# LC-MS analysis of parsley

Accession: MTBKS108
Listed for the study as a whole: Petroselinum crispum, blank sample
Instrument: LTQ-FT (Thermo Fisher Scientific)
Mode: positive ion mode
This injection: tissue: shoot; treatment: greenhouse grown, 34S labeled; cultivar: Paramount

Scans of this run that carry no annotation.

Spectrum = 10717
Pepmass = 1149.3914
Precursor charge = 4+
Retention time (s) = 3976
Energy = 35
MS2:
#1 1335.9469 100%
#2 1335.0353 55%
#3 1371.0209 54%
#4 962.1699 51%
#5 1420.9082 50%
#6 961.3627 39%
#7 876.6007 36%
#8 926.1439 32%
#9 1420.0216 30%
#10 1470.3416 20%
#11 1371.9047 17%
#12 826.9764 15%
#13 1526.5968 13%
#14 877.3453 13%
END

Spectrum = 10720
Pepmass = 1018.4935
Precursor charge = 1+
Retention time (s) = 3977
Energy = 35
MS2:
#1 857.4049 100%
#2 1001.2822 33%
#3 310.0880 32%
#4 856.4637 26%
#5 839.2593 22%
#6 890.2601 18%
#7 710.3708 17%
#8 311.0860 12%
#9 838.3547 7%
#10 461.4892 6%
#11 889.5739 6%
#12 728.2379 6%
#13 821.2578 6%
#14 828.2070 6%
END

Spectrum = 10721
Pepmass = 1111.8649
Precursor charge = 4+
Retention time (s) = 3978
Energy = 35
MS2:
#1 1519.3077 100%
#2 705.0026 22%
#3 1518.5192 18%
#4 1012.9204 13%
#5 648.3788 12%
#6 1364.9469 11%
#7 1408.6666 10%
#8 1013.6046 7%
#9 1050.7434 6%
#10 1364.0509 6%
#11 591.8258 5%
#12 859.7144 5%
#13 696.0097 4%
#14 1576.0646 3%
END

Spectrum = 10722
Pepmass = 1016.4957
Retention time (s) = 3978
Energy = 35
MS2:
#1 854.3231 100%
#2 308.1599 46%
#3 836.2712 25%
#4 998.3148 23%
#5 887.4900 22%
#6 725.3754 19%
#7 461.2224 17%
#8 707.3958 15%
#9 529.5427 14%
#10 818.4094 10%
#11 886.8654 8%
#12 869.3658 8%
#13 761.5690 8%
#14 443.4400 6%
END

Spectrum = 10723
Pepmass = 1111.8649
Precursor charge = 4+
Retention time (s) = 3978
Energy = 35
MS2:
#1 1518.6527 100%
#2 1519.5109 39%
#3 704.8568 30%
#4 648.5427 16%
#5 1408.7772 11%
#6 1012.4536 10%
#7 705.4580 9%
#8 1363.7733 9%
#9 1013.3790 8%
#10 1364.6802 7%
#11 1470.0197 5%
#12 696.1461 5%
#13 998.5747 4%
#14 1409.8312 4%
END

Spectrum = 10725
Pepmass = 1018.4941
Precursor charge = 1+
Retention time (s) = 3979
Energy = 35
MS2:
#1 857.3672 100%
#2 310.0857 36%
#3 1001.4055 33%
#4 839.1997 28%
#5 856.3529 25%
#6 890.2842 23%
#7 311.1860 18%
#8 944.4977 15%
#9 728.2341 14%
#10 983.3218 13%
#11 462.4226 11%
#12 530.5302 10%
#13 821.3276 9%
#14 872.1108 8%
END

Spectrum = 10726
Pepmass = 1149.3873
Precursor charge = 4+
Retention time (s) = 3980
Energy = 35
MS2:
#1 1335.6805 100%
#2 962.0264 30%
#3 1371.3466 29%
#4 1420.8324 29%
#5 926.1311 27%
#6 961.3859 24%
#7 877.1630 19%
#8 1470.5111 16%
#9 827.2687 16%
#10 876.4216 15%
#11 1370.5790 15%
#12 962.7665 13%
#13 770.8346 13%
#14 1526.6310 12%
END

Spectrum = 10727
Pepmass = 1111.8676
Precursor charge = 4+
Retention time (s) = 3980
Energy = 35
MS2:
#1 1518.7738 100%
#2 1519.3776 72%
#3 1518.1724 62%
#4 704.7083 35%
#5 648.4222 31%
#6 705.3599 25%
#7 859.5118 18%
#8 1012.6775 18%
#9 1575.4480 18%
#10 1013.5000 17%
#11 1408.7943 16%
#12 696.1389 16%
#13 592.0791 15%
#14 1050.8612 15%
END

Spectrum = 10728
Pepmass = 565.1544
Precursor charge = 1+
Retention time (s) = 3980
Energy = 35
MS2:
#1 271.0615 100%
#2 433.1296 55%
#3 403.1144 5%
#4 483.3605 4%
#5 529.0098 3%
#6 484.2573 3%
#7 547.3832 3%
END

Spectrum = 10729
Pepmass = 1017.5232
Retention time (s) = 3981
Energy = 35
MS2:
#1 855.3162 100%
#2 999.2072 74%
#3 307.9830 65%
#4 837.3311 52%
#5 726.1711 44%
#6 888.1035 41%
#7 530.3931 27%
#8 854.3423 27%
#9 664.4169 18%
#10 707.2767 18%
#11 943.2994 17%
#12 819.0247 16%
#13 836.3270 16%
#14 309.2431 14%
END

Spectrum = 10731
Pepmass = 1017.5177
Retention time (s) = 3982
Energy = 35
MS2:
#1 855.1941 100%
#2 837.2189 43%
#3 308.1253 41%
#4 999.2551 35%
#5 888.4042 31%
#6 726.2567 24%
#7 854.5199 19%
#8 708.4185 14%
#9 852.3210 11%
#10 819.4285 10%
#11 309.1870 10%
#12 690.5206 10%
#13 957.6956 9%
#14 981.2799 6%
END

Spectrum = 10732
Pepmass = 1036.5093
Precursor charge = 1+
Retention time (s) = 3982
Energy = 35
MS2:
#1 1018.3301 100%
#2 1000.3843 73%
#3 727.2575 15%
#4 775.3385 9%
#5 756.4759 8%
#6 871.2712 8%
#7 869.4705 8%
#8 955.0294 6%
#9 932.5536 6%
#10 838.1790 6%
#11 612.3149 5%
#12 856.3434 5%
#13 854.1530 5%
#14 752.7962 5%
END

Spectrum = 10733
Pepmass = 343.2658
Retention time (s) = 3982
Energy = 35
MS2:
#1 325.1797 100%
#2 307.2477 3%
END

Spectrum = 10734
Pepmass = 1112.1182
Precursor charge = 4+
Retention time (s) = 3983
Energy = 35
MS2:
#1 1519.3630 100%
#2 1520.0302 50%
#3 648.5493 29%
#4 1518.7032 27%
#5 704.7875 26%
#6 1013.4680 16%
#7 705.5500 16%
#8 1576.0389 12%
#9 1408.7585 9%
#10 1365.0778 8%
#11 1364.4580 7%
#12 1050.9432 7%
#13 1295.7511 6%
#14 640.0067 5%
END

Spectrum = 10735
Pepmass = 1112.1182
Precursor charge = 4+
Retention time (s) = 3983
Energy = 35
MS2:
#1 1518.3579 100%
#2 1012.6963 44%
#3 1518.9666 42%
#4 648.2836 38%
#5 704.8074 32%
#6 582.6749 22%
#7 1408.5314 12%
#8 672.9005 9%
#9 660.2404 7%
#10 705.5151 7%
#11 1519.6102 7%
#12 695.8737 7%
#13 1364.3344 7%
#14 1409.7976 6%
END

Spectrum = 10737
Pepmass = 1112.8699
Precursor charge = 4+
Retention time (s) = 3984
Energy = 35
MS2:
#1 1519.1388 100%
#2 1520.0355 88%
#3 705.0001 57%
#4 648.2083 17%
#5 1364.3602 13%
#6 1013.5024 11%
#7 1408.8309 10%
#8 1518.3119 9%
#9 1576.2623 9%
#10 649.0404 7%
#11 690.9303 7%
#12 1365.2538 7%
#13 705.9628 7%
#14 591.7496 7%
END

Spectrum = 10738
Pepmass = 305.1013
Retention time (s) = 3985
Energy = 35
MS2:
#1 202.9629 100%
END

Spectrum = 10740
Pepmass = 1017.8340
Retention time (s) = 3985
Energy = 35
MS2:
#1 855.4115 100%
#2 999.2876 48%
#3 837.1548 43%
#4 308.1480 38%
#5 854.7089 23%
#6 888.3287 20%
#7 870.3849 11%
#8 690.1992 11%
#9 981.2231 11%
#10 726.2029 11%
#11 725.1149 10%
#12 707.9406 10%
#13 819.3333 9%
#14 708.5582 7%
END

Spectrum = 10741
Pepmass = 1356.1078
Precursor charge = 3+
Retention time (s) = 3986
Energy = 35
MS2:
#1 1796.8158 100%
#2 1198.3126 58%
#3 1247.5081 52%
#4 1797.5251 52%
#5 1648.1238 19%
#6 1231.8995 17%
#7 1303.6396 16%
#8 1404.0280 14%
#9 1460.4559 13%
#10 1183.4502 9%
#11 1232.5792 8%
#12 1218.9504 7%
#13 1033.8545 7%
#14 1591.0260 6%
END

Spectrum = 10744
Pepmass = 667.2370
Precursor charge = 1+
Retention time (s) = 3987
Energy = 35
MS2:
#1 505.0653 100%
#2 649.2112 53%
#3 287.0100 44%
#4 535.0344 41%
#5 648.2091 26%
#6 453.2812 25%
#7 455.0972 24%
#8 639.2888 23%
#9 579.2756 19%
#10 631.0925 16%
#11 517.4053 15%
#12 651.4564 12%
#13 372.9078 10%
#14 390.7775 9%
END

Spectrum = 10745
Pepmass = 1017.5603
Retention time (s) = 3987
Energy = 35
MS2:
#1 855.1924 100%
#2 999.2065 73%
#3 308.0826 56%
#4 837.3140 40%
#5 888.5001 39%
#6 854.1312 31%
#7 726.2303 17%
#8 819.6284 16%
#9 309.0967 15%
#10 887.7683 14%
#11 530.4948 14%
#12 836.4377 12%
#13 529.0720 9%
#14 690.4644 9%
END

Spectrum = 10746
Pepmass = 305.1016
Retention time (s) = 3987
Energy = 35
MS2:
#1 203.0053 100%
END

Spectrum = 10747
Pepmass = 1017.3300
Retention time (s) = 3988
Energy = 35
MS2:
#1 854.2955 100%
#2 308.1085 60%
#3 998.3154 38%
#4 836.3837 31%
#5 855.4089 21%
#6 725.1849 16%
#7 707.3881 16%
#8 887.2585 15%
#9 999.3359 13%
#10 461.2913 12%
#11 768.3807 10%
#12 818.5409 8%
#13 888.3254 6%
#14 511.3910 6%
END

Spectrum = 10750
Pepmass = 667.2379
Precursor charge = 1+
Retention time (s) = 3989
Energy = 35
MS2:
#1 505.0831 100%
#2 535.2447 54%
#3 287.2007 34%
#4 648.7932 34%
#5 453.2964 27%
#6 455.0517 25%
#7 567.7200 22%
#8 291.3611 11%
#9 318.2992 11%
#10 605.6813 8%
#11 415.1885 7%
#12 626.1370 7%
#13 562.5562 7%
#14 335.1762 6%
END

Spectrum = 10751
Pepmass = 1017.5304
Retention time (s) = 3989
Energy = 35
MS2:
#1 855.3671 100%
#2 999.3245 41%
#3 308.0662 37%
#4 837.2400 28%
#5 888.3750 28%
#6 726.3110 18%
#7 725.2250 11%
#8 942.5066 9%
#9 708.4992 9%
#10 309.2117 9%
#11 530.4640 7%
#12 819.2341 7%
#13 854.1781 6%
#14 887.2236 6%
END

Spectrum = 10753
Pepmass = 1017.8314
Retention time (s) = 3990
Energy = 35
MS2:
#1 855.3330 100%
#2 999.2979 45%
#3 308.1464 39%
#4 837.3842 27%
#5 888.3490 24%
#6 726.2372 19%
#7 819.4000 15%
#8 780.3701 14%
#9 708.3479 13%
#10 854.0931 13%
#11 981.3831 10%
#12 530.5061 10%
#13 309.2157 10%
#14 462.3819 9%
END

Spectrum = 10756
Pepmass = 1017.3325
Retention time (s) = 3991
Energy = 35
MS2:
#1 854.1935 100%
#2 308.1464 45%
#3 998.3409 41%
#4 855.2395 37%
#5 836.3593 27%
#6 887.2059 18%
#7 725.3799 18%
#8 707.3038 11%
#9 999.1534 11%
#10 818.5071 10%
#11 529.4010 9%
#12 470.1125 7%
#13 980.5698 7%
#14 689.3442 7%
END

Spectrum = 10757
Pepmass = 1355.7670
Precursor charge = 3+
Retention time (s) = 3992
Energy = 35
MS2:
#1 1797.1866 100%
#2 1198.1289 87%
#3 1796.4437 85%
#4 1247.7371 42%
#5 1247.0266 36%
#6 1231.9503 30%
#7 1648.4680 26%
#8 1198.7656 26%
#9 1847.7076 22%
#10 1461.0970 19%
#11 1404.3678 16%
#12 1647.8223 16%
#13 1403.6417 14%
#14 1183.9359 14%
END

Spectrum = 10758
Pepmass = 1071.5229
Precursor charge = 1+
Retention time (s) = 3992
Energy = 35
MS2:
#1 909.3070 100%
#2 780.3744 72%
#3 942.3175 62%
#4 634.3918 21%
#5 779.7080 12%
#6 891.4257 12%
#7 822.4370 6%
#8 996.4619 4%
#9 778.2459 3%
#10 888.3929 2%
#11 598.3691 2%
#12 677.2095 2%
#13 762.3977 2%
#14 834.6527 2%
END

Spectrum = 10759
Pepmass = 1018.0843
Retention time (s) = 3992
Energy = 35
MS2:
#1 855.3162 100%
#2 308.0187 50%
#3 999.2977 46%
#4 837.4417 36%
#5 854.4219 24%
#6 942.4204 17%
#7 981.4885 16%
#8 888.3800 14%
#9 726.3090 13%
#10 708.4613 13%
#11 836.5861 11%
#12 856.2600 11%
#13 309.0010 11%
#14 690.5498 10%
END

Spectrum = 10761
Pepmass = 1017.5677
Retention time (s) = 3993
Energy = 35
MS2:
#1 855.3650 100%
#2 888.0688 49%
#3 308.1145 49%
#4 999.3706 46%
#5 837.1674 32%
#6 854.3339 19%
#7 309.0572 14%
#8 708.3690 12%
#9 725.3054 12%
#10 726.3173 12%
#11 981.6475 10%
#12 819.4763 7%
#13 530.5601 7%
#14 971.0076 6%
END

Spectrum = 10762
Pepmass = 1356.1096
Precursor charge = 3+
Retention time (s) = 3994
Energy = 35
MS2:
#1 1796.7096 100%
#2 1198.1475 58%
#3 1247.1495 26%
#4 1231.8561 17%
#5 1460.3346 17%
#6 1247.8053 16%
#7 1647.8151 14%
#8 1218.8297 12%
#9 1847.1663 10%
#10 1303.7461 10%
#11 1403.8505 8%
#12 570.2239 8%
#13 1182.9658 7%
#14 1648.4978 7%
END

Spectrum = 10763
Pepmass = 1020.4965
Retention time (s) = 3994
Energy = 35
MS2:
#1 858.3175 100%
#2 1002.2123 64%
#3 857.3334 39%
#4 310.1768 38%
#5 840.4622 32%
#6 839.1409 18%
#7 311.3144 18%
#8 856.1641 14%
#9 945.3619 13%
#10 443.4858 13%
#11 729.2647 12%
#12 781.6870 12%
#13 891.6949 12%
#14 461.4796 11%
END

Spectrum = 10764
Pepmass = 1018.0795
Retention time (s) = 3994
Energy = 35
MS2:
#1 855.3313 100%
#2 307.9463 53%
#3 999.2466 38%
#4 854.4744 31%
#5 888.1100 27%
#6 856.3405 26%
#7 726.0976 24%
#8 837.2412 23%
#9 309.1187 22%
#10 971.0940 11%
#11 443.3837 11%
#12 766.5585 11%
#13 765.7089 10%
#14 819.3955 10%
END

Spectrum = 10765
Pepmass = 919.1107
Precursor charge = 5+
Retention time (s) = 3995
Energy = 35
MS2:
#1 961.5222 100%
#2 761.4535 99%
#3 1335.1100 77%
#4 939.0229 62%
#5 687.0377 62%
#6 980.4172 61%
#7 623.3621 59%
#8 857.8575 56%
#9 827.3527 53%
#10 1045.2094 53%
#11 705.0453 52%
#12 890.4522 48%
#13 867.6304 48%
#14 1138.2007 48%
END

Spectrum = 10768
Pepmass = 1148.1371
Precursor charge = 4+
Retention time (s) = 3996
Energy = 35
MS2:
#1 1335.0272 100%
#2 961.5902 67%
#3 1370.4807 39%
#4 827.0024 37%
#5 1420.2681 33%
#6 1469.5900 32%
#7 876.2876 32%
#8 1419.5331 27%
#9 925.8694 24%
#10 926.5186 20%
#11 1335.8265 19%
#12 877.1564 15%
#13 770.4966 14%
#14 1369.5632 11%
END

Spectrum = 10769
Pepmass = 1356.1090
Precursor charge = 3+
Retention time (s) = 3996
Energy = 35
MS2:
#1 1796.6957 100%
#2 1198.1689 64%
#3 1247.3529 50%
#4 1648.2472 16%
#5 1183.0674 10%
#6 1304.0082 10%
#7 1231.7552 10%
#8 570.5353 10%
#9 1460.4265 10%
#10 1847.2902 9%
#11 1404.3131 9%
#12 1533.6954 8%
#13 1403.6525 8%
#14 1590.7579 7%
END

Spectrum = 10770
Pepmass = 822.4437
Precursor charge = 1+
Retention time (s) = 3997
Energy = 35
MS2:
#1 607.2705 100%
#2 804.1938 28%
#3 766.0347 16%
#4 463.3732 14%
#5 682.1492 13%
#6 751.3293 11%
#7 704.5987 11%
#8 762.1880 11%
#9 741.6113 10%
#10 660.4476 10%
#11 758.5125 9%
#12 747.6382 9%
#13 689.2572 8%
#14 788.0210 7%
END

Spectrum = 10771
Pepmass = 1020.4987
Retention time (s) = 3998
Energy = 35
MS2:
#1 858.2412 100%
#2 1002.3445 83%
#3 840.1869 72%
#4 310.1164 44%
#5 984.6719 37%
#6 891.5793 37%
#7 729.3632 24%
#8 855.6354 16%
#9 692.6337 13%
#10 782.6362 12%
#11 889.6819 11%
#12 360.2006 10%
#13 822.7454 10%
#14 693.5891 8%
END

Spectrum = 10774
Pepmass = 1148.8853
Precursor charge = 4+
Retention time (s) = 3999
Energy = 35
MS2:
#1 1335.4019 100%
#2 1334.5101 83%
#3 961.4382 59%
#4 1420.0580 56%
#5 962.1660 50%
#6 926.0131 50%
#7 876.6521 47%
#8 1370.0994 28%
#9 1370.7712 24%
#10 1526.0372 23%
#11 1469.1753 18%
#12 827.1505 17%
#13 770.4459 15%
#14 1469.7758 14%
END

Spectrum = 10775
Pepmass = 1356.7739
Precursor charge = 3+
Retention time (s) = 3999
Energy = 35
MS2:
#1 1796.7908 100%
#2 1198.3501 84%
#3 1247.7061 54%
#4 1797.5862 42%
#5 1648.4633 28%
#6 1232.1290 24%
#7 1404.1267 15%
#8 1461.1553 11%
#9 1303.9819 11%
#10 1460.2955 10%
#11 570.4865 9%
#12 1192.6511 9%
#13 1533.9877 8%
#14 1183.5114 8%
END

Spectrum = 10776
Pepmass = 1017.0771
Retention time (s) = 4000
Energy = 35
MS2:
#1 854.2131 100%
#2 836.3147 48%
#3 307.9882 35%
#4 998.2970 33%
#5 887.2526 24%
#6 725.1641 22%
#7 461.3128 15%
#8 529.2500 12%
#9 941.4915 11%
#10 980.5786 10%
#11 818.4139 9%
#12 707.3606 7%
#13 689.3633 6%
#14 779.3580 5%
END

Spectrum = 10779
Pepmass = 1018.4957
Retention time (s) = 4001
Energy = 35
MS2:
#1 856.4663 100%
#2 310.2024 43%
#3 855.7817 41%
#4 889.3070 37%
#5 1000.2885 36%
#6 838.2667 33%
#7 727.2565 19%
#8 709.3444 16%
#9 461.3779 15%
#10 308.1195 12%
#11 982.3662 12%
#12 781.4117 10%
#13 529.3646 10%
#14 999.0833 8%
END

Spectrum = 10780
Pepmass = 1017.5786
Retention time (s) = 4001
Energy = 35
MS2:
#1 855.2747 100%
#2 308.1089 87%
#3 998.9205 33%
#4 309.1190 30%
#5 726.1301 26%
#6 837.0015 25%
#7 837.6980 24%
#8 888.3428 22%
#9 854.2751 20%
#10 999.7258 16%
#11 970.8021 14%
#12 942.6301 13%
#13 956.2291 11%
#14 981.4441 11%
END

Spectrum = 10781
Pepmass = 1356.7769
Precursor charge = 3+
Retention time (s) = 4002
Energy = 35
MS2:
#1 1796.8898 100%
#2 1198.5831 80%
#3 1797.6078 58%
#4 1247.8979 43%
#5 1648.4847 24%
#6 1232.1930 22%
#7 1197.9016 22%
#8 1247.1675 20%
#9 1183.5519 14%
#10 1303.9756 14%
#11 1404.7239 13%
#12 1460.9015 11%
#13 1218.8784 9%
#14 1192.4836 9%
END

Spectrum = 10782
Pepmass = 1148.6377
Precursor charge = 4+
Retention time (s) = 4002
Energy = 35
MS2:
#1 1335.1125 100%
#2 1334.3702 81%
#3 876.6239 77%
#4 961.5193 75%
#5 1419.5087 64%
#6 1370.0609 60%
#7 925.9238 56%
#8 827.0220 39%
#9 1420.3076 29%
#10 1469.5217 27%
#11 1370.8160 25%
#12 1525.4755 20%
#13 1468.6709 18%
#14 912.2076 14%
END

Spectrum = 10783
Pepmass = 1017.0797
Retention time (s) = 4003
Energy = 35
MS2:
#1 854.2712 100%
#2 998.3491 46%
#3 308.1780 46%
#4 836.2382 34%
#5 725.1967 25%
#6 887.3041 25%
#7 707.4037 19%
#8 825.4438 11%
#9 689.4231 11%
#10 978.3851 10%
#11 461.2923 8%
#12 853.6654 8%
#13 511.5555 7%
#14 941.2781 7%
END

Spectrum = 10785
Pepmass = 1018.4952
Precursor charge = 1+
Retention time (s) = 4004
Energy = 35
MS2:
#1 856.3354 100%
#2 310.0208 41%
#3 838.3658 39%
#4 1000.3708 33%
#5 889.2354 24%
#6 727.2064 17%
#7 820.3726 14%
#8 982.2581 13%
#9 709.3036 12%
#10 461.3629 11%
#11 529.4475 9%
#12 854.9694 8%
#13 827.3197 8%
#14 971.4495 6%
END

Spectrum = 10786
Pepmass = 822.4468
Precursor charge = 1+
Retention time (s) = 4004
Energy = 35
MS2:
#1 607.3035 100%
#2 463.4171 50%
#3 787.0095 17%
#4 804.0870 9%
#5 790.6183 9%
#6 753.4824 9%
#7 595.5265 9%
#8 765.2790 8%
#9 739.8241 8%
#10 769.2788 8%
#11 645.6135 8%
#12 445.2725 8%
#13 766.1717 7%
#14 751.2197 7%
END

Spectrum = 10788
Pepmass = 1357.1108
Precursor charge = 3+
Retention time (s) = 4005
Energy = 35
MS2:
#1 1796.9393 100%
#2 1797.7135 95%
#3 1198.6301 92%
#4 1247.5922 45%
#5 1232.2888 37%
#6 1248.3965 23%
#7 1648.2832 22%
#8 1404.4714 18%
#9 1304.1552 16%
#10 1649.0038 14%
#11 1460.7258 14%
#12 1847.6814 13%
#13 1219.0200 12%
#14 1183.5649 12%
END

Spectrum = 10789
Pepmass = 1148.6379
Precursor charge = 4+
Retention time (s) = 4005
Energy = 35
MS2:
#1 1334.3444 100%
#2 961.3549 58%
#3 1335.2269 57%
#4 1419.5408 57%
#5 827.0350 51%
#6 876.3590 49%
#7 1370.6305 43%
#8 1369.6940 29%
#9 1469.0316 29%
#10 925.9713 29%
#11 1526.3038 28%
#12 962.0199 19%
#13 770.3485 17%
#14 1469.9716 17%
END

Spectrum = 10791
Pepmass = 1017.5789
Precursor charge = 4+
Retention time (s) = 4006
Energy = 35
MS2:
#1 855.0026 100%
#2 837.3087 55%
#3 999.3289 55%
#4 855.6254 52%
#5 308.2628 51%
#6 309.0453 35%
#7 819.4974 34%
#8 942.5350 30%
#9 690.5138 30%
#10 1064.0985 25%
#11 981.5309 22%
#12 708.5613 19%
#13 1063.4778 18%
#14 987.5613 17%
END

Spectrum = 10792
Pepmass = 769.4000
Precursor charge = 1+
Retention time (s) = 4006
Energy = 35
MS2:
#1 751.0571 100%
#2 607.4621 88%
#3 751.7021 62%
#4 463.2344 42%
#5 589.4404 17%
#6 342.8051 16%
#7 413.1996 14%
#8 687.8580 14%
#9 267.2038 12%
#10 511.3131 12%
#11 411.2691 11%
#12 683.1765 11%
#13 561.4911 11%
#14 229.9733 10%
END

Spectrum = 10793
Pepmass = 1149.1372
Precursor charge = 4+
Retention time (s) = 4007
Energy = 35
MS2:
#1 1334.9902 100%
#2 1335.8978 73%
#3 1370.7487 72%
#4 961.3722 64%
#5 962.1743 55%
#6 926.0797 51%
#7 1419.9980 46%
#8 1420.9154 29%
#9 876.2887 27%
#10 1470.2263 21%
#11 876.9886 20%
#12 770.4339 19%
#13 1526.4449 19%
#14 1469.4327 19%
END

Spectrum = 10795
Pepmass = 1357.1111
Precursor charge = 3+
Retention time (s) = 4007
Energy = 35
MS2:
#1 1797.1986 100%
#2 1198.5979 82%
#3 1247.9790 47%
#4 1798.1135 31%
#5 1232.3575 26%
#6 1649.0687 15%
#7 1247.2112 14%
#8 1304.1555 12%
#9 1847.7834 11%
#10 1183.4471 11%
#11 1460.5825 10%
#12 1534.5176 9%
#13 1404.1165 9%
#14 1648.2797 9%
END

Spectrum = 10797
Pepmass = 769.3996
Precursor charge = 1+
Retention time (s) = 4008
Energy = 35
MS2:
#1 751.3649 100%
#2 607.3018 66%
#3 635.1040 28%
#4 715.2049 27%
#5 733.4604 24%
#6 702.5164 15%
#7 463.2598 15%
#8 555.4610 15%
#9 632.2429 14%
#10 655.2502 14%
#11 589.3248 13%
#12 519.1705 12%
#13 585.4428 11%
#14 678.9872 10%
END

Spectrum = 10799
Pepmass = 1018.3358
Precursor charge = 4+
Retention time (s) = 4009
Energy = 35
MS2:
#1 856.3993 100%
#2 889.1833 43%
#3 855.1873 36%
#4 310.1954 30%
#5 838.3904 26%
#6 971.2258 26%
#7 837.4860 25%
#8 1000.2468 25%
#9 1269.8462 17%
#10 1063.6780 15%
#11 1155.6292 14%
#12 308.2004 14%
#13 727.2030 12%
#14 1297.5319 11%
END

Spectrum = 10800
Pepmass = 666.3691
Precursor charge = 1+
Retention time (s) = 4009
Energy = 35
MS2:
#1 648.3349 100%
#2 649.2664 75%
#3 599.9191 67%
#4 407.3228 58%
#5 615.6057 53%
#6 551.2722 47%
#7 504.5366 32%
#8 532.4453 26%
#9 453.6552 25%
#10 580.0859 23%
#11 417.3976 22%
#12 325.2842 22%
#13 491.3284 22%
#14 598.5775 22%
END

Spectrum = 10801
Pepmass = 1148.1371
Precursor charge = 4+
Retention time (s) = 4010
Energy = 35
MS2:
#1 1335.2518 100%
#2 1335.8970 90%
#3 962.2485 89%
#4 1419.9628 75%
#5 961.3933 73%
#6 1334.6508 69%
#7 876.5974 67%
#8 926.1532 64%
#9 1370.3298 61%
#10 1469.8956 60%
#11 1420.8903 56%
#12 1371.3779 54%
#13 770.5840 37%
#14 1526.4149 26%
END

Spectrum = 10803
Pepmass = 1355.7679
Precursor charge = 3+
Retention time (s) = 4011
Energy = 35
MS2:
#1 1796.4921 100%
#2 1197.9509 59%
#3 1231.6431 29%
#4 1247.2000 25%
#5 1647.8453 20%
#6 1183.0898 16%
#7 1337.6768 14%
#8 1403.8789 13%
#9 1218.6785 12%
#10 1303.0085 12%
#11 1460.4225 11%
#12 1303.8789 11%
#13 1192.2795 9%
#14 1847.1129 8%
END
